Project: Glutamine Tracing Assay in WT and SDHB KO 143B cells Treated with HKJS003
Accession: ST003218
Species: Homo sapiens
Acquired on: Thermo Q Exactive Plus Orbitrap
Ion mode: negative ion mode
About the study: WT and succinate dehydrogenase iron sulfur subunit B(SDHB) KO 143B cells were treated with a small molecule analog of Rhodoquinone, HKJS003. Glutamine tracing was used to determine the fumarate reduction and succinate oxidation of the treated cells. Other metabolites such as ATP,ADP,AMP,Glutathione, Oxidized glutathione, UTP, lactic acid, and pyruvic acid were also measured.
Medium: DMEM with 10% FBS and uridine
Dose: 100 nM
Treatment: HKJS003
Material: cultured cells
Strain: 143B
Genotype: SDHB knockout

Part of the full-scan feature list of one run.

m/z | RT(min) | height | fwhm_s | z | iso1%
418.001 | 8.29 | 5.1e4 | 14 | - | -
133.064 | 8.31 | 2.5e5 | 16 | - | -
464.179 | 8.31 | 2.3e5 | 16 | - | -
105.063 | 8.31 | 2.3e5 | 14 | - | -
77.027 | 8.31 | 1.9e5 | 10 | - | -
480.203 | 8.31 | 1.6e5 | 13 | - | -
326.131 | 8.31 | 1.1e5 | 19 | - | -
320.124 | 8.31 | 1.0e5 | 18 | - | -
277.095 | 8.31 | 1.0e5 | 7 | - | -
224.086 | 8.31 | 9.8e4 | 4 | - | -
241.012 | 8.31 | 9.8e4 | 13 | - | -
297.973 | 8.31 | 8.8e4 | 6 | - | -
268.050 | 8.31 | 8.1e4 | 7 | - | -
321.078 | 8.31 | 8.1e4 | 7 | - | -
486.088 | 8.31 | 7.5e4 | 10 | - | -
499.052 | 8.31 | 7.1e4 | 10 | - | -
222.080 | 8.31 | 6.9e4 | 6 | - | -
576.031 | 8.31 | 5.9e4 | 13 | 1 | 18
362.071 | 8.31 | 5.5e4 | 11 | - | -
363.062 | 8.31 | 1.0e5 | 16 | - | -
108.011 | 8.33 | 4.7e5 | 17 | - | -
815.184 | 8.33 | 4.6e5 | 10 | 1 | 36
787.118 | 8.33 | 4.2e5 | 11 | 1 | 46
153.078 | 8.33 | 4.1e5 | 11 | - | -
103.047 | 8.33 | 2.5e5 | 13 | - | -
123.962 | 8.33 | 2.4e5 | 13 | - | -
361.073 | 8.33 | 2.4e5 | 8 | - | -
146.058 | 8.33 | 2.3e5 | 13 | - | -
225.089 | 8.33 | 2.2e5 | 6 | - | -
105.050 | 8.33 | 2.1e5 | 16 | - | -
243.100 | 8.33 | 1.9e5 | 6 | - | -
321.123 | 8.33 | 1.4e5 | 10 | - | -
229.084 | 8.33 | 1.4e5 | 11 | - | -
232.084 | 8.33 | 1.3e5 | 8 | - | -
73.568 | 8.33 | 1.2e5 | 7 | - | -
298.142 | 8.33 | 1.1e5 | 3 | - | -
257.078 | 8.33 | 1.1e5 | 11 | - | -
315.044 | 8.33 | 1.0e5 | 11 | - | -
252.100 | 8.33 | 1.0e5 | 7 | - | -
231.088 | 8.33 | 9.6e4 | 4 | - | -
285.271 | 8.33 | 9.6e4 | 50 | - | -
251.105 | 8.33 | 9.6e4 | 6 | - | -
264.100 | 8.33 | 9.2e4 | 4 | - | -
227.068 | 8.33 | 8.6e4 | 6 | - | -
287.064 | 8.33 | 8.0e4 | 11 | - | -
254.105 | 8.33 | 7.4e4 | 4 | - | -
285.113 | 8.33 | 7.3e4 | 4 | - | -
239.068 | 8.33 | 7.3e4 | 6 | - | -
268.095 | 8.33 | 7.1e4 | 4 | - | -
271.095 | 8.33 | 7.0e4 | 6 | - | -
242.068 | 8.33 | 6.9e4 | 3 | - | -
357.142 | 8.33 | 6.8e4 | 4 | - | -
253.121 | 8.33 | 6.1e4 | 4 | - | -
250.026 | 8.33 | 6.1e4 | 4 | - | -
234.100 | 8.33 | 5.9e4 | 4 | - | -
252.090 | 8.33 | 5.8e4 | 4 | - | -
249.089 | 8.33 | 5.7e4 | 7 | - | -
514.153 | 8.34 | 2.1e5 | 10 | 1 | 37
665.096 | 8.34 | 7.4e4 | 13 | 1 | 40
665.069 | 8.34 | 6.9e4 | 10 | - | -
698.080 | 8.34 | 6.1e4 | 13 | 1 | 26
103.034 | 8.36 | 4.1e5 | 28 | - | -
133.039 | 8.36 | 3.9e5 | 20 | - | -
137.035 | 8.36 | 3.5e5 | 13 | - | -
196.062 | 8.36 | 2.3e5 | 4 | - | -
150.072 | 8.36 | 2.0e5 | 10 | - | -
230.105 | 8.36 | 1.7e5 | 4 | - | -
327.123 | 8.36 | 1.5e5 | 10 | - | -
239.105 | 8.36 | 1.4e5 | 4 | - | -
248.080 | 8.36 | 1.1e5 | 6 | - | -
507.151 | 8.36 | 1.1e5 | 16 | 1 | 50
145.086 | 8.36 | 1.0e5 | 10 | - | -
266.116 | 8.36 | 9.7e4 | 4 | - | -
363.161 | 8.36 | 8.9e4 | 18 | - | -
364.060 | 8.36 | 8.9e4 | 14 | - | -
275.089 | 8.36 | 8.9e4 | 11 | - | -
240.089 | 8.36 | 8.7e4 | 6 | - | -
335.095 | 8.36 | 8.7e4 | 16 | 1 | 13
226.085 | 8.36 | 8.1e4 | 4 | - | -
282.112 | 8.36 | 8.0e4 | 10 | - | -
281.103 | 8.36 | 7.5e4 | 8 | - | -
267.233 | 8.36 | 7.1e4 | 4 | - | -
280.105 | 8.36 | 7.1e4 | 10 | - | -
268.109 | 8.36 | 7.0e4 | 7 | - | -
223.073 | 8.36 | 7.0e4 | 4 | - | -
237.082 | 8.36 | 6.9e4 | 10 | - | -
238.073 | 8.36 | 6.5e4 | 4 | - | -
259.095 | 8.36 | 6.1e4 | 4 | - | -
241.181 | 8.36 | 5.8e4 | 7 | - | -
269.105 | 8.36 | 5.8e4 | 6 | - | -
543.044 | 8.36 | 6.1e4 | 14 | 1 | 46
152.053 | 8.38 | 4.2e5 | 13 | - | -
152.087 | 8.38 | 3.0e5 | 10 | - | -
664.107 | 8.38 | 2.6e5 | 13 | - | -
236.078 | 8.38 | 1.8e5 | 14 | - | -
134.043 | 8.38 | 1.7e5 | 11 | - | -
273.000 | 8.38 | 1.1e5 | 16 | - | -
361.092 | 8.38 | 9.6e4 | 8 | - | -
568.156 | 8.38 | 9.1e4 | 11 | - | -
114.031 | 8.38 | 8.2e4 | 8 | - | -
